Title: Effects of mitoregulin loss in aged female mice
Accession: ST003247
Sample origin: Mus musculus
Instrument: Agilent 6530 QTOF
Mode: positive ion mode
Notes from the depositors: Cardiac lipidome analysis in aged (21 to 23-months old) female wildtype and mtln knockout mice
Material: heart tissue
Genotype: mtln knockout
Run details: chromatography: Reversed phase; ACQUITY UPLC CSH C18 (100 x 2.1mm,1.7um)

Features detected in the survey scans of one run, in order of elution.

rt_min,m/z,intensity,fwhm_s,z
3.04,592.057,3.2e3,20,3
3.04,658.093,1.8e3,39,-
3.05,414.357,3.8e3,10,1
3.05,334.304,2.3e3,18,-
3.05,275.258,1.9e3,6,-
3.05,593.054,1.9e3,38,-
3.07,368.352,5.7e3,7,1
3.08,400.319,1.4e4,6,-
3.08,462.378,6.5e3,7,1
3.08,451.302,5.9e3,8,-
3.08,423.330,5.1e3,6,-
3.08,664.396,4.9e3,33,-
3.08,505.079,4.2e3,56,-
3.08,339.291,4.0e3,8,1
3.08,347.218,3.1e3,7,-
3.08,516.423,3.1e3,6,1
3.09,357.300,1.4e4,6,1
3.09,455.279,9.1e3,7,1
3.09,504.425,6.7e3,7,1
3.09,446.337,2.8e3,4,-
3.09,664.884,2.8e3,10,2
3.09,465.314,2.0e3,41,-
3.10,518.441,3.0e3,8,-
3.10,592.722,2.9e3,18,-
3.11,504.830,6.7e3,51,2
3.11,531.318,2.8e3,12,1
3.11,280.263,2.7e3,9,-
3.13,392.309,4.3e3,8,-
3.14,442.298,1.8e3,10,-
3.14,887.579,1.8e3,18,1
3.15,504.578,5.3e3,56,-
3.16,672.435,9.3e3,90,3
3.17,317.145,2.4e3,44,-
3.18,439.423,1.4e4,11,1
3.18,453.441,1.1e4,11,1
3.18,659.407,3.8e3,7,1
3.18,173.078,2.2e3,99,-
3.18,584.465,2.0e3,20,-
3.18,442.293,1.8e3,21,-
3.20,397.376,2.1e3,16,-
